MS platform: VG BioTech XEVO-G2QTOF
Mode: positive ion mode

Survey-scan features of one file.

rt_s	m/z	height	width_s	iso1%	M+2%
48	558.874	4.1e2	1	-	-
48	1468.312	3.5e2	1	-	-
48	376.808	8.9e2	2	-	-
48	1132.454	7.9e2	2	-	-
48	1300.380	5.0e2	1	55	78
48	293.846	3.9e2	2	-	-
48	628.697	9.6e2	1	-	-
48	964.533	8.7e2	1	-	-
48	442.796	8.2e2	2	-	-
48	1130.459	5.0e2	1	55	-
48	1214.402	4.9e2	1	37	58
48	714.650	4.1e2	2	-	-
48	778.645	4.0e2	1	-	-
48	336.992	3.9e2	2	-	-
48	882.579	3.6e2	2	-	-
49	1046.502	8.6e2	1	-	-
49	588.877	6.4e2	1	-	-
49	358.838	5.6e2	1	-	-
49	306.984	4.4e2	1	-	-
49	798.623	3.8e2	1	-	-
49	528.750	3.8e2	1	-	-
49	672.839	6.8e2	1	-	-
49	315.949	6.5e2	1	-	-
49	1216.424	5.5e2	2	-	-
49	1384.338	3.5e2	2	-	-
49	710.667	9.1e2	1	-	-
49	207.890	8.9e2	3	-	-
49	962.547	7.3e2	1	-	-
49	642.830	3.5e2	1	-	-
49	670.838	1.0e3	2	-	-
49	526.759	6.8e2	1	-	-
49	321.871	4.7e2	1	-	-
49	420.952	1.0e3	1	23	-
49	399.911	4.3e2	2	-	-
49	603.766	9.7e2	1	-	-
49	519.807	8.4e2	1	18	-
49	573.759	6.0e2	1	-	-
49	419.966	4.0e2	1	-	-
49	235.913	1.0e3	1	-	-
49	502.912	7.0e2	2	26	-
49	487.795	7.0e2	1	-	-
49	571.744	3.6e2	1	-	-
49	546.819	3.8e2	1	-	-
50	433.849	1.0e3	1	-	-
50	630.787	8.6e2	1	-	-
50	628.774	8.0e2	1	-	-
50	267.924	7.8e2	1	-	-
50	408.922	6.1e2	1	-	-
50	321.875	5.0e2	1	-	-
50	519.895	4.6e2	1	-	-
50	455.976	4.1e2	2	-	-
50	560.844	3.7e2	1	-	-
50	558.833	6.7e2	1	-	-
50	219.025	5.9e2	1	-	-
50	642.790	5.1e2	1	-	-
50	435.927	4.5e2	1	-	-
50	474.881	3.6e2	1	-	-
50	462.860	6.6e2	1	-	-
50	474.875	6.4e2	1	-	-
50	308.945	4.8e2	1	-	-
50	687.816	4.2e2	1	-	-
50	342.099	3.8e2	1	-	-
50	418.021	3.7e2	2	-	-
50	645.905	3.6e2	1	62	-
50	249.930	3.6e2	1	-	-
50	394.028	1.0e3	1	-	-
50	353.968	1.0e3	1	-	-
50	449.948	6.6e2	1	-	-
50	367.991	6.4e2	1	-	-
50	380.977	5.7e2	1	-	-
50	321.962	5.4e2	1	-	-
50	435.936	5.3e2	1	-	-
50	308.954	5.1e2	1	-	-
50	294.951	4.2e2	1	-	-
50	418.013	3.8e2	1	-	-
50	335.978	8.3e2	1	-	-
50	476.957	4.7e2	0	-	-
50	617.882	3.8e2	1	-	-
50	423.041	3.6e2	1	-	-
50	521.981	3.6e2	1	-	-
50	494.972	4.6e2	1	-	-
50	490.972	3.7e2	1	-	-
50	535.994	8.0e2	1	-	-
50	508.982	5.9e2	1	-	-
50	578.055	4.2e2	1	-	-
50	380.069	4.1e2	1	-	-
50	247.911	9.9e2	1	-	-
50	563.007	8.9e2	1	-	-
50	550.012	8.5e2	1	-	-
50	165.968	7.5e2	1	-	-
50	591.040	5.9e2	1	-	-
50	579.027	5.2e2	0	-	-
50	577.025	9.1e2	1	-	-
50	259.985	8.2e2	1	-	-
50	431.931	3.5e2	1	-	-
51	409.013	8.2e2	1	-	-
51	207.207	6.0e2	1	-	-
51	380.062	5.6e2	1	-	-
51	261.930	4.5e2	1	-	-
51	410.986	1.0e3	1	-	-
51	171.017	9.1e2	1	-	-
51	157.109	7.4e2	2	-	-
51	116.034	6.1e2	1	-	-
51	214.854	5.4e2	1	-	-
51	110.073	5.1e2	1	-	-
51	342.113	4.5e2	2	-	-
51	224.991	7.3e2	1	-	-
51	358.923	6.3e2	0	-	-
51	106.050	6.2e2	2	-	-
51	243.182	5.2e2	1	-	-
51	254.020	9.9e2	2	-	-
51	132.055	7.6e2	2	-	-
51	101.072	5.7e2	1	-	-
51	213.072	5.2e2	1	-	-
51	331.104	7.3e2	2	-	-
51	515.209	4.4e2	1	-	-
51	116.036	5.3e2	1	-	-
52	134.045	4.8e2	1	-	-
52	110.071	4.2e2	3	-	-
52	157.112	3.7e2	1	-	-
52	515.214	3.6e2	1	-	-
52	310.832	1.0e3	1	-	-
52	189.134	9.5e2	1	-	-
52	216.064	8.5e2	1	-	-
52	132.066	4.6e2	1	-	-
52	335.072	3.9e2	2	-	-
52	176.893	3.6e2	1	-	-
52	310.827	8.2e2	2	-	-
52	441.174	3.6e2	1	-	-
52	87.044	6.3e2	1	-	-
52	310.841	3.6e2	1	-	-
52	224.987	4.7e2	1	-	-
52	446.766	3.7e2	1	-	-
52	293.144	8.9e2	1	-	-
52	335.076	7.3e2	3	-	-
52	320.963	5.5e2	1	-	-
52	567.927	5.1e2	2	-	-
52	315.095	4.4e2	2	-	-
52	279.049	4.3e2	3	-	-
52	395.057	5.1e2	1	-	-
53	291.134	6.5e2	1	-	-
53	291.130	7.7e2	1	-	-
53	113.072	4.2e2	1	-	-
53	219.027	7.5e2	3	-	-
53	214.060	1.0e3	1	-	-
53	382.084	3.8e2	1	-	-
53	322.970	7.7e2	2	-	-
53	286.144	5.4e2	1	-	-
53	189.133	4.0e2	1	-	-
53	222.032	3.7e2	1	-	-
53	252.973	3.6e2	1	-	-
54	149.064	5.4e2	4	-	-
54	115.086	3.9e2	3	-	-
54	266.115	5.5e2	1	-	-
54	123.076	4.9e2	1	-	-
54	285.013	8.6e2	1	-	-
54	273.114	7.2e2	1	-	-
54	311.116	4.7e2	1	-	-
54	205.080	3.9e2	1	-	-
54	266.110	3.9e2	1	-	-
55	617.174	3.6e2	2	-	-
55	259.113	8.6e2	1	-	-
55	383.089	6.6e2	1	-	-
55	309.131	4.9e2	1	-	-
55	123.078	4.7e2	2	-	-
55	291.119	4.4e2	1	-	-
55	335.074	6.2e2	1	-	-
55	723.201	6.1e2	1	-	-
55	267.128	5.0e2	1	-	-
55	289.092	4.3e2	1	-	-
55	446.184	4.0e2	1	-	-
55	383.077	8.7e2	1	-	-
55	266.119	6.9e2	1	-	-
55	490.183	5.7e2	1	-	-
55	149.066	5.6e2	1	-	-
55	247.062	9.0e2	1	14	-
55	225.020	7.3e2	1	-	-
55	441.098	4.8e2	1	-	-
55	247.053	6.0e2	1	-	-
55	179.055	5.0e2	1	-	-
55	432.177	3.7e2	1	-	-
55	225.016	6.5e2	1	-	-
55	723.188	5.1e2	1	-	-
55	304.152	4.6e2	1	-	-
55	115.039	4.2e2	1	-	-
56	266.122	8.5e2	1	-	-
56	104.072	7.7e2	3	-	-
56	106.051	5.0e2	1	-	-
56	448.166	4.3e2	2	-	-
56	423.095	3.9e2	1	-	-
56	649.214	4.0e2	1	-	-
56	216.062	3.7e2	2	-	-
56	230.117	4.1e2	1	-	-
56	129.067	3.8e2	1	-	-
56	128.071	3.7e2	1	-	-
56	576.142	8.6e2	1	-	-
56	206.102	4.6e2	1	-	-
56	143.083	4.2e2	2	-	-
56	564.219	4.1e2	1	-	-
56	216.066	3.8e2	1	-	-
